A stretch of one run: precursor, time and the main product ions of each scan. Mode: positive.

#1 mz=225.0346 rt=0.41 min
m/z (Th) = 62.982; 80.947; 82.946; 104.953; 104.993; 112.896; 114.895; 116.989; 120.929; 135.003; 150.978; 164.932; 164.972; 165.013; 166.949; 166.989; 172.848; 206.964; 207.023; 207.123; 207.145; 225.033
INTENSITY = 24; 25; 156; 241; 999; 661; 58; 145; 72; 352; 101; 31; 292; 508; 129; 23; 56; 26; 96; 26; 26; 581

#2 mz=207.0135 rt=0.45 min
m/z (Th) = 59.053; 72.085; 73.066; 80.945; 104.988; 130.063; 131.105; 131.114; 138.124; 138.939; 148.069; 149.089; 151.044; 166.085; 190.085; 207.013
INTENSITY = 63; 12; 159; 15; 11; 40; 78; 10; 9; 13; 9; 9; 13; 24; 25; 999

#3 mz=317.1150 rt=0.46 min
m/z (Th) = 136.940; 148.940; 166.950; 196.961; 218.943; 234.917; 256.983; 317.116
INTENSITY = 957; 34; 84; 27; 420; 193; 144; 999

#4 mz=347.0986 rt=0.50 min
m/z (Th) = 120.966; 285.021; 287.077; 303.033; 329.211; 347.098
INTENSITY = 999; 20; 828; 31; 53; 548

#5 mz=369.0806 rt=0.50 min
m/z (Th) = 112.896; 114.893; 120.967; 136.943; 144.923; 204.967; 249.034; 270.822; 271.095; 278.012; 279.009; 284.967; 286.972; 287.076; 287.115; 287.131; 309.054; 322.994; 324.998; 330.956; 334.243; 369.076
INTENSITY = 16; 13; 29; 20; 16; 22; 13; 14; 13; 11; 40; 18; 40; 66; 23; 46; 43; 17; 27; 32; 17; 999

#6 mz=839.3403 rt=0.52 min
m/z (Th) = 425.135; 453.165; 839.338
INTENSITY = 640; 999; 135

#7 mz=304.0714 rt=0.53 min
m/z (Th) = 78.058; 91.054; 95.088; 111.119; 112.894; 113.060; 135.116; 157.059; 212.237; 227.136; 231.073; 244.165; 249.116; 249.128; 262.979; 266.147; 269.184; 269.211; 287.128; 287.148; 287.178; 287.226
INTENSITY = 100; 86; 70; 54; 51; 146; 52; 182; 151; 54; 91; 999; 60; 137; 269; 59; 103; 201; 76; 71; 81; 46

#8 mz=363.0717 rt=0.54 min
m/z (Th) = 136.940; 302.022; 303.050; 346.017; 363.073
INTENSITY = 999; 38; 292; 198; 182

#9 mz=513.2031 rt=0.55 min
m/z (Th) = 99.092; 233.046; 234.911; 286.936; 287.042; 287.078; 287.159; 369.057; 379.111; 393.069; 415.181; 437.194; 451.078; 453.027; 453.168; 455.170; 477.184; 511.493
INTENSITY = 68; 28; 35; 37; 45; 495; 194; 27; 36; 38; 26; 229; 34; 30; 999; 353; 34; 45

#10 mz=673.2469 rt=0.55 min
m/z (Th) = 259.206; 409.161; 425.134; 427.143; 437.193; 447.110; 453.164; 455.171; 613.129; 673.247
INTENSITY = 33; 276; 999; 28; 106; 51; 124; 100; 40; 394

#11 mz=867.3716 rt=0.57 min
m/z (Th) = 451.729; 453.166; 454.056; 454.250; 454.395; 454.724; 454.882; 867.369
INTENSITY = 38; 999; 47; 23; 67; 34; 66; 140

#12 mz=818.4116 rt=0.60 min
m/z (Th) = 119.085; 135.080; 267.122; 281.138; 387.180; 404.206; 415.211; 432.237; 818.409
INTENSITY = 92; 23; 20; 57; 297; 194; 999; 573; 299

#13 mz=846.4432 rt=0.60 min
m/z (Th) = 119.085; 135.080; 281.138; 295.117; 397.199; 415.209; 432.236; 846.439
INTENSITY = 128; 51; 127; 41; 44; 999; 592; 205

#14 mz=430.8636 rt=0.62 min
m/z (Th) = 105.070; 119.086; 120.087; 129.048; 133.065; 135.082; 136.083; 151.077; 261.109; 262.106; 279.122; 279.149; 280.126; 297.134; 396.182; 413.201; 414.169; 414.196; 415.210
INTENSITY = 30; 99; 39; 44; 999; 47; 21; 25; 33; 22; 169; 37; 56; 998; 31; 37; 22; 183; 72

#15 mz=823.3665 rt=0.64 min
m/z (Th) = 409.160; 437.194; 453.168; 823.365
INTENSITY = 212; 999; 44; 439

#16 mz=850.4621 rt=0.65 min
m/z (Th) = 119.084; 120.089; 121.093; 135.081; 136.084; 281.140; 415.211; 416.216; 417.217; 418.218; 419.220; 432.238; 433.244; 434.246; 435.180; 435.247; 436.146; 436.249; 437.195; 438.196; 453.163; 454.165
INTENSITY = 151; 107; 40; 40; 53; 58; 352; 784; 999; 752; 329; 202; 472; 538; 45; 426; 45; 139; 805; 63; 88; 59

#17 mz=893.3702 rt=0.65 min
m/z (Th) = 453.168; 454.173; 478.166; 479.164; 893.371
INTENSITY = 999; 69; 46; 957; 548

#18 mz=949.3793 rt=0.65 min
m/z (Th) = 437.191; 453.167; 475.150; 535.168; 867.366; 889.361; 949.370
INTENSITY = 22; 999; 39; 389; 56; 105; 462

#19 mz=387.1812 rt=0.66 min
m/z (Th) = 93.069; 105.070; 119.049; 119.087; 121.065; 129.054; 133.066; 147.067; 175.015; 181.025; 201.128; 219.138; 227.044; 231.078; 237.153; 267.126; 275.064; 331.130; 369.200
INTENSITY = 34; 641; 25; 22; 133; 35; 50; 31; 347; 22; 23; 27; 41; 67; 20; 79; 117; 999; 30

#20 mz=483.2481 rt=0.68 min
m/z (Th) = 69.047; 83.053; 119.086; 135.080; 183.178; 281.142; 295.103; 331.115; 332.130; 332.144; 378.077; 378.111; 388.198; 410.120; 415.212; 423.250; 433.158; 434.156; 466.182; 466.212; 481.713; 483.248
INTENSITY = 238; 7; 86; 38; 6; 26; 6; 8; 35; 15; 6; 28; 34; 24; 206; 13; 20; 56; 162; 16; 27; 999

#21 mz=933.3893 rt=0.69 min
m/z (Th) = 437.192; 459.175; 519.195; 851.396; 873.382; 933.400
INTENSITY = 999; 142; 700; 26; 344; 430

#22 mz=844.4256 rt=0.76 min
m/z (Th) = 119.086; 135.082; 263.130; 279.123; 281.137; 281.150; 395.184; 413.199; 415.212; 430.221; 432.239; 441.208; 453.164; 454.167; 784.205; 844.427
INTENSITY = 103; 22; 53; 138; 39; 21; 46; 435; 999; 286; 482; 23; 161; 100; 22; 481

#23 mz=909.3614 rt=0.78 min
m/z (Th) = 437.192; 453.166; 495.155; 873.377; 909.357
INTENSITY = 373; 58; 999; 22; 467

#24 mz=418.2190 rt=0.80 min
m/z (Th) = 107.086; 119.086; 120.089; 121.093; 122.095; 133.064; 134.069; 135.081; 136.083; 137.088; 173.094; 191.107; 209.119; 233.118; 237.166; 249.112; 251.167; 267.122; 283.145; 284.150; 365.245; 418.221
INTENSITY = 14; 383; 356; 120; 22; 68; 12; 80; 50; 29; 11; 53; 50; 12; 16; 43; 25; 42; 27; 20; 18; 999

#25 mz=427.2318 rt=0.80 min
m/z (Th) = 59.063; 262.981; 283.179; 284.177; 344.982; 367.206; 367.249; 410.301; 427.235
INTENSITY = 213; 19; 18; 7; 22; 7; 6; 12; 999

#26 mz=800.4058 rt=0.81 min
m/z (Th) = 119.086; 135.081; 281.137; 313.122; 369.182; 386.210; 397.201; 415.212; 432.239; 800.418
INTENSITY = 80; 21; 59; 88; 510; 300; 24; 999; 303; 391

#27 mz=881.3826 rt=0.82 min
m/z (Th) = 453.167; 467.184; 881.384
INTENSITY = 161; 999; 228

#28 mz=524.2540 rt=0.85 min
m/z (Th) = 331.128; 377.090; 387.191; 395.101; 433.153; 451.164; 507.225; 524.253
INTENSITY = 98; 38; 76; 167; 70; 999; 74; 193

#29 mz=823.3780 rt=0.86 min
m/z (Th) = 407.182; 408.189; 409.167; 437.193; 438.196; 439.199; 453.168; 454.171; 455.167; 455.249; 545.186; 823.377
INTENSITY = 68; 101; 498; 981; 131; 88; 294; 139; 294; 23; 24; 999

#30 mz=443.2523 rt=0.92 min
m/z (Th) = 59.063; 119.085; 121.002; 135.078; 147.118; 264.135; 301.146; 360.961; 398.201; 399.149; 443.254
INTENSITY = 228; 55; 7; 5; 36; 6; 12; 10; 23; 6; 999

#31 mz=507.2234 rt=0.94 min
m/z (Th) = 111.092; 175.013; 275.070; 321.028; 331.127; 339.035; 377.092; 387.201; 395.100; 425.143; 425.166; 433.154; 451.164; 507.220
INTENSITY = 130; 31; 29; 31; 147; 30; 66; 76; 250; 21; 29; 78; 999; 376

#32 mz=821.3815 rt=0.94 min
m/z (Th) = 407.128; 407.183; 423.156; 437.192; 453.167; 543.169; 821.382
INTENSITY = 41; 801; 68; 999; 332; 33; 600

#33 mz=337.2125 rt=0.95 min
m/z (Th) = 59.063; 119.086; 131.087; 133.063; 159.115; 187.113; 277.151; 279.092; 337.216
INTENSITY = 768; 23; 18; 61; 26; 16; 16; 58; 999

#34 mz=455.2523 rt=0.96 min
m/z (Th) = 59.063; 414.279; 455.254
INTENSITY = 321; 6; 999

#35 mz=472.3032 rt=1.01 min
m/z (Th) = 59.062; 74.098; 88.077; 88.113; 95.051; 119.085; 133.065; 153.088; 171.106; 245.171; 303.159; 321.167; 385.199; 413.221; 419.017; 419.325; 419.363; 437.229; 437.335; 437.369; 455.353; 455.376
INTENSITY = 42; 90; 64; 999; 57; 35; 126; 142; 41; 36; 268; 127; 34; 35; 41; 35; 41; 177; 36; 37; 37; 90

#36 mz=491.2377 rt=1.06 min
m/z (Th) = 59.063; 105.108; 146.989; 340.195; 356.169; 408.195; 409.161; 409.182; 428.961; 429.177; 431.095; 431.197; 431.235; 432.216; 432.240; 455.363; 474.234; 489.653; 491.233
INTENSITY = 155; 9; 21; 38; 22; 6; 30; 6; 49; 6; 18; 37; 6; 69; 12; 19; 19; 26; 999

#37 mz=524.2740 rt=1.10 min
m/z (Th) = 62.062; 105.069; 184.072; 186.073; 267.209; 309.222; 331.125; 347.096; 352.262; 383.258; 395.098; 433.140; 451.165; 456.284; 465.264; 489.344; 506.255; 506.272; 506.306; 507.219; 524.274
INTENSITY = 8; 8; 16; 10; 9; 14; 75; 10; 12; 211; 158; 12; 395; 9; 9; 18; 50; 9; 12; 70; 999

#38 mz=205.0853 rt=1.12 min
m/z (Th) = 57.075; 65.045; 72.046; 84.998; 101.021; 103.007; 106.069; 118.067; 118.086; 118.091; 121.028; 132.070; 145.007; 146.055; 149.024; 163.025; 163.967; 169.968; 170.095; 175.129; 177.090; 188.078
INTENSITY = 30; 54; 388; 108; 168; 150; 28; 58; 44; 29; 81; 31; 451; 73; 999; 137; 51; 52; 87; 71; 89; 119

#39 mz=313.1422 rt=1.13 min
m/z (Th) = 59.061; 91.055; 133.064; 149.022; 167.107; 187.109; 205.082; 215.150; 229.157; 239.075; 253.017; 271.943; 278.214; 295.238; 296.187; 296.207; 296.274; 313.140
INTENSITY = 21; 657; 38; 999; 25; 26; 259; 21; 29; 85; 30; 59; 24; 41; 57; 107; 41; 704

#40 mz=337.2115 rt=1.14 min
m/z (Th) = 59.063; 105.071; 119.084; 129.070; 131.086; 133.065; 144.090; 157.095; 159.113; 187.110; 214.950; 217.199; 258.957; 277.001; 279.093; 319.263; 337.212
INTENSITY = 599; 19; 26; 20; 25; 118; 19; 27; 55; 84; 20; 13; 22; 15; 59; 20; 999

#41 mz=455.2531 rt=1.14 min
m/z (Th) = 58.889; 59.063; 156.135; 263.142; 453.731; 455.253
INTENSITY = 15; 403; 8; 8; 11; 999

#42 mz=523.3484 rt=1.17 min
m/z (Th) = 86.097; 87.101; 124.999; 184.073; 185.076; 186.077; 187.080; 394.090; 450.174; 505.312; 505.337; 505.365; 520.317; 520.339; 521.701; 523.344
INTENSITY = 7; 10; 8; 194; 114; 129; 29; 5; 9; 9; 15; 11; 5; 5; 8; 999

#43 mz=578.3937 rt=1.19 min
m/z (Th) = 184.073; 502.327; 520.338; 531.246; 566.321; 578.391
INTENSITY = 300; 43; 999; 22; 50; 181

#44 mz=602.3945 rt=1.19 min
m/z (Th) = 184.073; 526.326; 544.338; 602.390
INTENSITY = 181; 53; 999; 155

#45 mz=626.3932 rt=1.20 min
m/z (Th) = 184.073; 550.327; 568.338; 626.391
INTENSITY = 135; 64; 999; 144

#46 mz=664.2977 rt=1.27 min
m/z (Th) = 104.109; 184.070; 262.081; 501.171; 507.250; 520.327; 522.333; 523.222; 561.189; 566.315; 580.280; 580.309; 582.292; 590.308; 604.267; 604.307; 606.316; 628.322; 646.326; 664.294
INTENSITY = 28; 28; 20; 82; 136; 27; 29; 137; 96; 408; 29; 51; 837; 24; 48; 22; 21; 28; 18; 999

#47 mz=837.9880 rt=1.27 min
m/z (Th) = 104.109; 383.252; 483.246; 507.243; 520.328; 531.244; 542.319; 543.328; 544.332; 558.278; 558.300; 566.321; 567.325; 568.327; 568.350; 582.278; 582.311; 590.318; 591.321; 837.980
INTENSITY = 39; 27; 116; 220; 22; 162; 621; 68; 61; 23; 21; 999; 135; 36; 55; 21; 27; 780; 108; 740

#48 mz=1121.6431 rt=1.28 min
m/z (Th) = 520.336; 542.321; 544.339; 566.320; 568.340; 590.318; 1061.611; 1061.659; 1063.666; 1085.659; 1109.651; 1110.646; 1121.645
INTENSITY = 29; 34; 42; 73; 39; 95; 26; 30; 999; 36; 165; 21; 454

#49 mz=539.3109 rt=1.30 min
m/z (Th) = 104.108; 162.949; 184.075; 240.097; 319.193; 337.276; 371.182; 443.197; 455.188; 456.192; 499.217; 502.233; 502.271; 502.327; 502.355; 503.333; 509.773; 510.281; 520.337; 521.356; 537.610; 539.311
INTENSITY = 57; 6; 22; 17; 34; 43; 8; 24; 53; 15; 32; 8; 21; 68; 8; 13; 32; 11; 49; 17; 14; 999

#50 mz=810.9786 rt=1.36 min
m/z (Th) = 104.108; 184.075; 502.330; 520.336; 521.339; 526.338; 539.314; 539.815; 542.315; 543.327; 544.340; 551.312; 558.299; 559.299; 560.296; 582.294; 793.523; 793.547; 794.529; 808.379; 808.893; 810.976
INTENSITY = 29; 8; 9; 18; 7; 7; 20; 9; 12; 7; 10; 31; 38; 19; 13; 12; 8; 5; 7; 8; 5; 999

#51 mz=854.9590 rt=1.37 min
m/z (Th) = 104.107; 291.230; 309.195; 483.255; 507.244; 520.338; 521.349; 542.323; 543.320; 544.333; 558.306; 566.325; 583.278; 584.342; 590.319; 824.465; 836.933; 837.445; 837.532; 837.565; 838.564; 854.968
INTENSITY = 90; 58; 59; 115; 204; 98; 62; 999; 223; 55; 90; 372; 69; 57; 62; 61; 59; 49; 69; 147; 73; 636

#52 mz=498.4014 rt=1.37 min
m/z (Th) = 86.097; 89.060; 125.000; 133.085; 184.073; 185.076; 186.078; 327.200; 480.312; 480.339; 481.373
INTENSITY = 36; 30; 41; 42; 999; 571; 354; 253; 26; 78; 118

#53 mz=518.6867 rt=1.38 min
m/z (Th) = 86.099; 146.982; 184.072; 257.253; 313.273; 455.182; 459.246; 460.253; 496.331; 496.353; 516.677
INTENSITY = 31; 258; 60; 22; 340; 49; 999; 114; 25; 28; 40

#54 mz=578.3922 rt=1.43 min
m/z (Th) = 104.108; 184.073; 502.328; 520.338; 578.391
INTENSITY = 26; 111; 79; 999; 147

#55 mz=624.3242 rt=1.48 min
m/z (Th) = 104.108; 184.071; 337.273; 346.020; 461.203; 483.249; 496.336; 503.173; 503.196; 507.252; 542.321; 562.216; 564.248; 564.301; 566.330; 568.336; 607.290; 624.320
INTENSITY = 31; 73; 21; 21; 230; 317; 66; 40; 25; 20; 896; 22; 29; 151; 36; 25; 25; 999

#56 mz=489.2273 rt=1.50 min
m/z (Th) = 59.063; 105.072; 119.055; 119.092; 120.091; 203.109; 263.083; 281.154; 301.137; 383.151; 392.347; 415.212; 416.202; 416.224; 429.178; 472.266; 489.226
INTENSITY = 262; 134; 5; 11; 16; 21; 16; 8; 9; 20; 99; 51; 20; 36; 41; 123; 999

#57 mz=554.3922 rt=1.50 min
m/z (Th) = 104.107; 184.073; 478.330; 496.339; 554.393
INTENSITY = 21; 212; 80; 999; 152

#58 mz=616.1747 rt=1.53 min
m/z (Th) = 104.107; 262.083; 313.270; 433.296; 453.181; 459.248; 475.223; 496.347; 498.151; 513.188; 518.321; 534.296; 556.267; 557.161; 616.176
INTENSITY = 7; 7; 7; 6; 20; 47; 39; 8; 11; 26; 147; 254; 9; 75; 999

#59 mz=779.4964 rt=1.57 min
m/z (Th) = 104.108; 146.983; 184.074; 459.247; 460.242; 461.259; 478.323; 485.264; 496.338; 497.326; 497.362; 509.277; 518.321; 519.326; 520.325; 534.303; 544.336; 545.345; 546.359; 566.313; 568.334; 779.485
INTENSITY = 47; 26; 67; 165; 21; 21; 22; 45; 490; 22; 26; 52; 999; 275; 63; 44; 191; 92; 156; 21; 201; 354

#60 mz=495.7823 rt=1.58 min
m/z (Th) = 60.084; 86.098; 104.108; 125.000; 166.063; 184.073; 258.110; 313.274; 419.256; 478.329
INTENSITY = 27; 77; 267; 129; 59; 849; 88; 203; 89; 999

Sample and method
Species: Mus musculus
Time: 16 weeks of age
Strain: C57BL/6
Treatment: high-fat diet
Material: plasma
Study: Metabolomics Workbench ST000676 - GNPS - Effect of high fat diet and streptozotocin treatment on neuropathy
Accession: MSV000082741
